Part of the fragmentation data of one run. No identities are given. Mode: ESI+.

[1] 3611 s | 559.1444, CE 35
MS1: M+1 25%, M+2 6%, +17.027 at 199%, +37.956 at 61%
strong (>30%): 477.279 541.163
medium (5-30%): 549.976 525.020 485.147 540.079 468.246 528.962 230.977 311.030 344.222 390.200 329.015 478.174 375.199 435.462 411.383 399.014

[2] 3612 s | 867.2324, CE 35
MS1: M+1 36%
strong (>30%): 714.323 348.920 777.138 549.047 271.133 737.257 400.954 704.535 848.983 639.204 793.541 780.301 807.206 823.083 379.309 732.786 492.718
medium (5-30%): 549.693

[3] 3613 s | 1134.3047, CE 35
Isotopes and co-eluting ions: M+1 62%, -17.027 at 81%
strong (>30%): 979.668 1044.684 757.168 395.149 1114.717 606.903 1046.865
medium (5-30%): 600.419 562.583

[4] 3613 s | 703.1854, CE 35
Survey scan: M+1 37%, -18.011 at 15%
strong (>30%): 491.088 685.281
medium (5-30%): 455.026 684.598 572.361 353.188 686.220 554.294 525.259 437.020 545.346 256.175 347.119 667.963 293.102 694.064 395.154 501.564

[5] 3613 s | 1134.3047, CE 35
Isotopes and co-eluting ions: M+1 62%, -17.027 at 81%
strong (>30%): 1090.445 1049.222 826.312 1099.857 973.208 869.174 955.793
medium (5-30%): 660.644 1001.341 1091.254

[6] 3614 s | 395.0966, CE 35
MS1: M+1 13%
strong (>30%): 146.943 377.319
medium (5-30%): 230.982 291.216

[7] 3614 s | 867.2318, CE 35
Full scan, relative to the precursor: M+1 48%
strong (>30%): 519.033 849.375 487.239 691.391 704.416 823.355 825.160 805.495 848.672 270.959 419.980
medium (5-30%): 618.192 807.125 666.845 520.044 535.433 821.018 781.260

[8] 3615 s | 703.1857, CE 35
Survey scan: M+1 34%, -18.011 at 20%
strong (>30%): 491.118 684.840
medium (5-30%): 455.321 666.846 685.593 659.535 535.197 670.357 473.189 428.084 627.592 395.046 690.433
weak (<5%): 337.044 676.806 272.094 599.127

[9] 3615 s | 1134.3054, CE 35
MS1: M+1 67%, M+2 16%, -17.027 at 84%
strong (>30%): 764.589 886.120 322.231 669.271 810.609 794.315 952.594 1115.430 607.144 633.237 699.585 967.403 935.385 1089.141

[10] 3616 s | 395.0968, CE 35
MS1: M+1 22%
strong (>30%): 146.994
medium (5-30%): 377.239 231.079 291.074 376.382
weak (<5%): 118.985 273.169

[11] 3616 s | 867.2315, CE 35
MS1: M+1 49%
strong (>30%): 705.145 849.513 511.232 704.173 823.438 729.461 835.410 565.690 439.221 519.345 716.687
medium (5-30%): 821.921 674.301

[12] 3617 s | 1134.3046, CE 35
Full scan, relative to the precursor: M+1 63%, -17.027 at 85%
strong (>30%): 1112.103 1103.555 478.395 826.186 967.236 379.173 733.581

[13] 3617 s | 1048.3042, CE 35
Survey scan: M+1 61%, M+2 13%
strong (>30%): 886.258 1005.473 1030.447 902.343 985.444 967.929 887.433 1029.674 703.501 519.148 881.139 1021.004 873.198 748.638 705.416 1012.393 866.842 801.198

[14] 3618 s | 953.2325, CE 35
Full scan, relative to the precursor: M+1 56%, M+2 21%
strong (>30%): 773.430 866.686 613.611 727.409 791.494 479.529 845.651 593.402 675.373 679.365 903.337 654.233 909.400 639.293 790.405 891.321 683.256 682.470

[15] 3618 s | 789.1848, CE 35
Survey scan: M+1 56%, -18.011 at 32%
strong (>30%): 577.072 771.259 395.185 559.020 612.953
medium (5-30%): 733.525 231.055 752.949 634.933 423.406 271.035 366.939 310.141 540.936 483.278 630.290 346.238 727.416

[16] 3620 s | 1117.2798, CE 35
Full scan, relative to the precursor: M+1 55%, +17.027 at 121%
strong (>30%): 705.520 1087.352 998.096 1019.226
medium (5-30%): 626.399 1039.138 526.156 922.258 883.443 1082.057 745.235 805.378 1098.446 802.714 649.992 1085.872 1072.323 682.384

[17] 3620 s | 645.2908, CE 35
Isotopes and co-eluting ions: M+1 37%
strong (>30%): 613.192
medium (5-30%): 522.182
weak (<5%): 490.302

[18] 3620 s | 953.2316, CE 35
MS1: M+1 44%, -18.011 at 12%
strong (>30%): 790.619 935.482 395.083
medium (5-30%): 562.578 701.965 752.737 636.662 789.070 791.535 504.749 776.280 916.898 334.918 283.047 628.454 293.126 357.265 337.133

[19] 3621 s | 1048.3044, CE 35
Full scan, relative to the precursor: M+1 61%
strong (>30%): 395.361 1003.131 541.532 868.232 848.605 675.302 815.673 1029.970
medium (5-30%): 607.324 487.843 823.359 885.822 495.284

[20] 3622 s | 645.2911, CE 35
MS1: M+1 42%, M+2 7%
strong (>30%): 613.159
medium (5-30%): 522.250 490.267

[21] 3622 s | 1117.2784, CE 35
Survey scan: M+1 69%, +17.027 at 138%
strong (>30%): 705.748 1018.968 860.669 706.375
medium (5-30%): 859.407 704.617 696.591 1020.335 828.099 560.700 1055.209 849.092 534.949 1031.161 658.248 782.633 1021.163 1070.623

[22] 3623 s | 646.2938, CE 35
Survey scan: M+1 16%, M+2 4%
strong (>30%): 614.258
medium (5-30%): 613.640 491.160
weak (<5%): 523.221

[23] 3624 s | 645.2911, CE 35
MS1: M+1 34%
strong (>30%): 613.206
medium (5-30%): 522.177
weak (<5%): 490.260

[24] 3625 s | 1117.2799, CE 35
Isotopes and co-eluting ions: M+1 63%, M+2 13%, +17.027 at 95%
strong (>30%): 705.459 1019.232 695.947 860.495 828.411 592.392 753.441 706.059 617.100
medium (5-30%): 1099.433 584.208 803.983 777.270 1081.444 599.374 1053.109 491.799 552.337

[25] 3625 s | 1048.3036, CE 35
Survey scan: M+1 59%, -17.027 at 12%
strong (>30%): 1011.990 886.410
medium (5-30%): 644.796 908.990 813.528 708.805 777.826 520.275 635.065 955.391 987.306 1004.685 871.330 916.098 1029.265 897.378

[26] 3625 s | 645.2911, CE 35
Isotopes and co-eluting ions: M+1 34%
strong (>30%): 614.160
weak (<5%): 523.239

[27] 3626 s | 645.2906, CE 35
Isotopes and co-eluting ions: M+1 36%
strong (>30%): 614.152
medium (5-30%): 523.228

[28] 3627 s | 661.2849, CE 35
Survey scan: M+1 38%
strong (>30%): 629.143 538.133 643.258
medium (5-30%): 508.249 611.265 496.169 464.208 325.204 506.313 585.379
weak (<5%): 642.638

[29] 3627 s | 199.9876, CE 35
strong (>30%): 158.886
medium (5-30%): 182.129 183.117 135.978
weak (<5%): 163.997 154.101

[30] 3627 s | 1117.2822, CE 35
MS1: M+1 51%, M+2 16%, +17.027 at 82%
strong (>30%): 936.898 1030.422

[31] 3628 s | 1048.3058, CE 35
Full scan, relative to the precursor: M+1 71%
strong (>30%): 1029.464 885.576 1030.611 886.406 770.728 723.192 1011.781 913.693 395.126 909.464
medium (5-30%): 367.244 903.042 742.191 519.088 319.357

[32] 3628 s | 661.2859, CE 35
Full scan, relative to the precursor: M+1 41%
strong (>30%): 629.189 538.289 643.192
medium (5-30%): 508.148 611.247 325.208 496.163 585.240 537.678 357.137 464.063 506.282 359.404
weak (<5%): 526.198 303.361

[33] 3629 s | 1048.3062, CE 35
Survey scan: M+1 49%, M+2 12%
strong (>30%): 1030.170
medium (5-30%): 885.296 886.443 917.290 692.481 731.115 723.404 562.569 829.278 491.727 760.241 707.108 975.621 972.829 762.056 517.357 705.669 527.288

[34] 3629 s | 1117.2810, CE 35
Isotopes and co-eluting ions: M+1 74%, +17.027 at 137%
strong (>30%): 992.588 599.367 1045.808 1099.828 1069.871 1021.007 956.365 601.421
medium (5-30%): 922.455

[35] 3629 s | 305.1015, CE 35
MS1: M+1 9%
strong (>30%): 202.969

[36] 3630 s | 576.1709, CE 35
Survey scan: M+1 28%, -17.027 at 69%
strong (>30%): 394.874 558.165
medium (5-30%): 516.112 558.947 557.285 476.369 544.886 498.381 295.301 514.574 410.364
weak (<5%): 406.413 494.663 503.032 248.247

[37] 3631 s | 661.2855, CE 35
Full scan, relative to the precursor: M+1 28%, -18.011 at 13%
strong (>30%): 629.361 538.189 643.253
medium (5-30%): 508.310 611.275 628.759 585.246 325.216 496.102 357.125 506.122 642.445 464.285
weak (<5%): 299.139

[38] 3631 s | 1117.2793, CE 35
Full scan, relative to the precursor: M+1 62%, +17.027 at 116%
strong (>30%): 954.188 467.866 892.722 1081.543 999.733 1059.387 471.251
medium (5-30%): 617.943 1086.705 420.385 511.284

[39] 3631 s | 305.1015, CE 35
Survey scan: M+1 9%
strong (>30%): 202.986

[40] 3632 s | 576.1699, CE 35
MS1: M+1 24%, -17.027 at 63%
strong (>30%): 395.061
medium (5-30%): 558.261 541.045 552.744 557.238 450.268 493.983 309.251 562.273 551.763 411.155
weak (<5%): 485.196 307.193 451.275 440.459 255.265 355.413 353.104

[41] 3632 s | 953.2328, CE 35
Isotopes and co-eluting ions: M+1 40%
strong (>30%): 792.483 396.248 759.927 910.391 653.699
medium (5-30%): 791.605 918.514 409.977 584.656 738.457 288.043 936.464 892.297 746.873 816.698 395.214 669.572 924.263

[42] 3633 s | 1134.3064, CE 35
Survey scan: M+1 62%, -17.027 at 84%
strong (>30%): 970.373 1109.598 719.480 972.499 931.361
medium (5-30%): 1116.725

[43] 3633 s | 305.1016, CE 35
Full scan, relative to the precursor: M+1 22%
strong (>30%): 203.017

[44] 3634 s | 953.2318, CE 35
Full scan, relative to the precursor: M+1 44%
strong (>30%): 792.437 715.012
medium (5-30%): 936.170 396.272 706.317 882.150 643.675 765.303 579.141 910.440 618.465 815.957 742.447 803.232 699.599 602.502 884.278 825.195

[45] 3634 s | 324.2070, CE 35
strong (>30%): 268.133

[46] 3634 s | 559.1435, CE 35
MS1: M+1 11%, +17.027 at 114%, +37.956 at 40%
strong (>30%): 540.413 477.177 541.385 513.338 429.371
medium (5-30%): 358.179 522.626 394.938 530.747 377.134 329.060 327.180 295.085 311.025 499.239 403.443 428.292 483.473

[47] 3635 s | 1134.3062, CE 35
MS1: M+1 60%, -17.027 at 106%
strong (>30%): 719.170 793.129 875.780 938.425

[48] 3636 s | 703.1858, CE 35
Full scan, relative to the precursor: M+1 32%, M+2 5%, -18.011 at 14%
strong (>30%): 491.123
medium (5-30%): 540.945 394.979 684.619 643.732 685.469 670.287 611.894 438.513 387.018 401.272 371.083 377.158 559.355 455.176 626.389 563.325 522.948

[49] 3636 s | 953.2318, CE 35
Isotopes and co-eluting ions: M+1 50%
strong (>30%): 394.733 792.187 282.136 395.394 403.253 396.307 936.037 290.353 781.892 868.441 523.372 882.443 906.755 900.359
medium (5-30%): 476.116 791.285 907.466 608.415

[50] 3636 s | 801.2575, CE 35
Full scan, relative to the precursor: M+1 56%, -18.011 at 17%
strong (>30%): 301.086
medium (5-30%): 783.165 286.129

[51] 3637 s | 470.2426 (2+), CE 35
strong (>30%): 388.799 262.417 452.214 776.648
medium (5-30%): 777.506 263.155 426.281 379.695 542.316 380.337 543.288 460.332 434.468 389.687 321.269 541.146 398.362 429.328

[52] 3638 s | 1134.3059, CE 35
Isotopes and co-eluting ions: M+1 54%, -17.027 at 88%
strong (>30%): 894.633 1116.173 992.564 995.451 1089.788

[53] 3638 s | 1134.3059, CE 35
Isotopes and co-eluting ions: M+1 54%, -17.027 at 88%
strong (>30%): 810.494 918.263 1117.728 823.453 442.722

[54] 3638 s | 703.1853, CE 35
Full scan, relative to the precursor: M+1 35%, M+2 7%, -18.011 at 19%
strong (>30%): 491.078 684.863
medium (5-30%): 522.966 659.466 639.392 666.582 573.479 643.233 401.376 657.140 454.801 540.267 231.014 515.237 267.197 395.301 540.881 472.986

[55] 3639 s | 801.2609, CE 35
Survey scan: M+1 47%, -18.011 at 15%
strong (>30%): 301.134
medium (5-30%): 783.175 286.000
weak (<5%): 650.920

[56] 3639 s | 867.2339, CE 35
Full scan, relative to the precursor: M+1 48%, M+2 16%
strong (>30%): 487.290 271.010 822.664 704.215 355.114 321.318 732.272 752.568 407.271 781.326 849.320 848.478 693.839
medium (5-30%): 674.072 276.221 465.022 623.150 551.176

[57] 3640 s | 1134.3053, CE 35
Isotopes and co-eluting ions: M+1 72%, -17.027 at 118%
strong (>30%): 1115.502
medium (5-30%): 691.499 741.456 854.557 548.848 427.246 978.027 776.663 1013.180 866.202 972.374 968.010 1025.721

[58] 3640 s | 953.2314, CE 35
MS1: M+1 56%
strong (>30%): 395.083 935.199 789.091 791.205 564.980 311.284 909.352 725.211
medium (5-30%): 821.863 558.163 866.500 323.240 920.860 419.218 852.906 392.287 802.167 621.274

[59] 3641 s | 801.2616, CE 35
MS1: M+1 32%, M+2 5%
strong (>30%): 301.136
medium (5-30%): 286.202 783.088

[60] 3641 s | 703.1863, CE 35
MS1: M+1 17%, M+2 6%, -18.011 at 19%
strong (>30%): 684.426 491.044 685.452 473.222 540.100 523.086 550.395
medium (5-30%): 621.168 599.457 395.137 455.024 217.163 415.240 669.271 584.253 530.222 265.211 401.048

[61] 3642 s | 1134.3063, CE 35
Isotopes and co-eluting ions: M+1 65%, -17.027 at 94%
strong (>30%): 696.625 577.131 770.915 664.462 395.032 923.435 1014.625 971.522 431.845 1068.432 631.267 637.555

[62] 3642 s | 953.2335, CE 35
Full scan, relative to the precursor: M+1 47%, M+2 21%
strong (>30%): 935.202 394.934 906.889 271.150 771.320 607.451 760.970 903.387 818.563 867.053 691.637 341.017
medium (5-30%): 934.120 419.018 753.135 788.696 333.355 669.288

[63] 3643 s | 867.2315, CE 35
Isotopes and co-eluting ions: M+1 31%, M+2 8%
strong (>30%): 848.995 840.664 823.173 676.141 831.218 669.419 731.628 808.485 487.666 672.981
medium (5-30%): 832.901 448.461 821.972 733.289 807.692 729.658 779.986 595.389

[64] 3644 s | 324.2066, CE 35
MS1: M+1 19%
strong (>30%): 268.158

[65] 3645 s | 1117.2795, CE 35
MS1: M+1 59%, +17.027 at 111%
strong (>30%): 600.387 1056.783 704.723 954.861 1019.333 705.499 599.288 754.385 533.326 583.044 879.056 410.800 639.993 811.124 1027.148 616.867 860.461 687.685

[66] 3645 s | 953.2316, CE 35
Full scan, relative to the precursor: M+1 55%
strong (>30%): 935.218 789.169 791.308 377.081 867.798 909.594 863.439 780.529 891.978 395.370 847.501
medium (5-30%): 832.160 841.000 670.594 559.234 777.343 642.585 785.196

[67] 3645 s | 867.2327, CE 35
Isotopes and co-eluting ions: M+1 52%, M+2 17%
strong (>30%): 849.287 296.212 705.404 271.070
medium (5-30%): 684.562 568.230 709.187 792.694 781.477 770.574 644.328 831.541 848.387 727.408 456.074 823.430 779.459

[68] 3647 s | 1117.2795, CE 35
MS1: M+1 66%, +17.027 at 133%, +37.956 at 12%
strong (>30%): 704.983 1019.116 648.644 649.328 740.966 518.347 1070.432
medium (5-30%): 955.251 534.835 696.019 705.986 481.918 1094.565 570.105 835.576 967.918 859.992 942.775

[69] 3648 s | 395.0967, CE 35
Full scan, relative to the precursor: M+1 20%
strong (>30%): 146.981
medium (5-30%): 377.278 231.102 291.171
weak (<5%): 165.061 119.029 273.176

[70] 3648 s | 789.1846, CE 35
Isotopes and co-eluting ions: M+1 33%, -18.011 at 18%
strong (>30%): 577.039 771.108 541.112 395.180
medium (5-30%): 516.284 689.012 408.437 377.294 558.998 497.362 665.296 603.186 589.120 612.749 639.239 230.948 359.235 477.375

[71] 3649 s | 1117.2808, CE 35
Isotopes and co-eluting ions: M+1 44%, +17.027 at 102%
strong (>30%): 1019.120 648.419
medium (5-30%): 705.601 464.266 535.510 955.427 660.957 1065.459 826.718 514.276 825.270 866.555 879.398 1020.166 1094.658 973.509 617.306

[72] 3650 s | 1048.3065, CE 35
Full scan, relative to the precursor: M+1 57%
strong (>30%): 487.246 867.983 867.309 1029.549 885.530 832.171 813.465 645.665 886.457 739.483
medium (5-30%): 797.292

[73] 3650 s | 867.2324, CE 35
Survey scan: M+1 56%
strong (>30%): 670.886 823.768 557.455 688.561 662.322 587.375 641.928 706.377 620.475 833.260 782.372
medium (5-30%): 433.089 849.871 300.048 703.433 514.056 718.320 574.451

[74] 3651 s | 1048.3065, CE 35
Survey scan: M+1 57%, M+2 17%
strong (>30%): 1029.428 885.076 1030.322 885.804 867.475
medium (5-30%): 1004.150 349.175 531.639 311.111 795.394

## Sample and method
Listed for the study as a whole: Petroselinum crispum, blank sample
Acquired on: LTQ-FT (Thermo Fisher Scientific)
This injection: tissue: shoot; treatment: greenhouse grown, 34S labeled; cultivar: Paramount; organism: Petroselinum crispum
Study: LC-MS analysis of parsley
Repository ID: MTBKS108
